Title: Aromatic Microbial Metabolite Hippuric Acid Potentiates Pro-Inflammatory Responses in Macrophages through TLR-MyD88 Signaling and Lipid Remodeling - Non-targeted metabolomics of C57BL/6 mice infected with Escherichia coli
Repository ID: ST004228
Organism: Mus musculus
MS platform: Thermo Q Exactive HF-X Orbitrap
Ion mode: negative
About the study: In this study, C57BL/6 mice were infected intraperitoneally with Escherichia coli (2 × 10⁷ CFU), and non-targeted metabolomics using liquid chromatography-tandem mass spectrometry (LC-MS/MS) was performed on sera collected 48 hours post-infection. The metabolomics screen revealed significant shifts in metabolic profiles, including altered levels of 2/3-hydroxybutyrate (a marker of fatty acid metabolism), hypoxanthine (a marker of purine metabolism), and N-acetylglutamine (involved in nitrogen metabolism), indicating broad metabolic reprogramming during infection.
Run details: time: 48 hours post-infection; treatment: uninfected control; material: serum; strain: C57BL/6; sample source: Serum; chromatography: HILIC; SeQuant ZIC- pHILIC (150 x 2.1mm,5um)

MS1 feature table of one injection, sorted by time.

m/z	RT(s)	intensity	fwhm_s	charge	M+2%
78.9591	834	1.5e6	23	-	-
138.0196	836	3.1e6	27	-	-
84.0091	839	3.9e6	15	-	-
87.0451	839	1.1e6	14	-	-
183.1126	840	1.4e6	8	-	-
700.9977	840	6.4e5	18	-	-
131.0825	841	2.5e6	9	1	-
156.0778	841	2.9e5	14	-	-
371.0504	841	2.6e5	17	-	-
234.9235	842	2.7e6	6	-	-
115.0764	842	1.5e6	20	-	-
101.0607	842	1.4e6	3	-	-
94.9903	842	6.0e5	11	-	-
131.0825	844	2.7e6	15	-	-
183.1126	844	1.6e6	14	-	-
121.0294	844	1.4e6	12	-	-
252.9341	844	1.1e6	196	-	-
525.0328	844	9.5e5	17	1	-
156.9444	844	3.9e5	14	-	-
89.0244	845	6.8e5	45	-	-
86.9747	846	2.2e6	9	-	-
138.0196	849	3.0e6	40	-	-
91.0220	849	2.8e6	14	-	-
78.9590	849	1.5e6	7	-	-
129.0921	849	7.3e5	118	-	-
101.0607	850	1.6e6	16	-	-
86.9747	851	1.7e6	3	-	-
174.9522	854	6.9e5	23	-	-
219.1755	855	3.6e6	18	-	-
86.9747	855	2.0e6	19	-	-
84.0091	856	4.0e6	15	-	-
93.0345	856	3.5e6	21	-	-
143.1077	856	1.9e6	24	-	-
96.9697	856	1.4e6	9	-	-
121.0294	857	1.3e6	7	-	-
219.1755	858	3.5e6	12	-	-
116.9285	858	1.9e6	21	-	-
115.0764	859	1.5e6	11	-	-
101.0607	859	1.4e6	16	1	-
96.9697	862	1.4e6	10	-	-
87.0451	862	1.0e6	12	-	-
115.0763	864	1.4e6	6	-	-
196.9386	865	1.5e6	192	-	-
116.9285	867	1.7e6	3	-	-
140.9611	867	6.9e5	14	-	-
121.0294	870	1.4e6	12	-	-
101.0608	870	1.3e6	5	-	-
96.9601	870	4.8e5	79	-	-
115.0764	871	1.4e6	8	-	-
86.9747	873	2.0e6	20	-	-
214.9368	874	1.5e6	172	-	-
121.0294	874	1.4e6	6	-	-
87.0451	874	1.1e6	7	-	-
143.1077	875	2.0e6	16	-	-
216.9253	876	4.1e5	257	-	-
121.0295	879	1.5e6	9	-	-
115.0764	879	1.4e6	9	-	-
101.0607	879	1.4e6	11	-	-
196.8949	881	4.4e5	95	-	-
116.9285	883	2.0e6	22	-	-
143.1077	883	1.9e6	7	-	-
194.9059	883	1.7e6	71	-	-
191.0199	887	5.0e6	5	-	-
157.1233	887	1.6e6	28	-	-
96.9697	887	1.4e6	19	-	-
87.0452	887	9.6e5	8	-	-
548.8547	888	5.9e5	92	-	-
392.8772	889	2.8e6	94	-	-
174.9524	890	7.1e5	44	-	-
138.0197	891	2.7e6	12	-	-
116.9285	891	1.9e6	10	-	-
272.9243	891	9.0e5	91	-	-
196.9387	892	1.6e6	14	-	-
726.7953	892	1.1e6	85	1	-
550.8310	892	7.1e5	90	-	-
94.9903	892	5.7e5	7	-	-
115.0764	893	1.5e6	14	-	-
84.0091	894	3.7e6	12	-	-
86.9747	898	1.9e6	16	-	-
101.0607	898	1.3e6	16	-	-
96.9697	899	1.3e6	9	-	-
87.0451	899	9.7e5	16	-	-
174.9611	900	7.4e5	52	-	-
276.8804	901	3.4e5	94	-	-
526.8852	905	3.6e6	93	1	-
93.0346	905	3.5e6	43	-	-
96.9697	905	1.4e6	8	-	-
86.9747	906	1.9e6	12	-	-
157.1233	906	1.6e6	11	-	-
78.9591	906	1.4e6	5	-	-
702.8502	906	2.8e5	91	-	-
272.8877	907	6.0e5	94	-	-
84.0092	908	3.5e6	10	-	-
196.9387	908	1.6e6	14	-	-
89.0244	908	7.0e5	29	-	-
121.0295	909	1.5e6	14	-	-
174.9622	910	5.1e5	12	-	-
157.1233	914	1.7e6	7	-	-
96.9697	914	1.3e6	12	-	-
78.9589	914	1.3e6	6	-	-
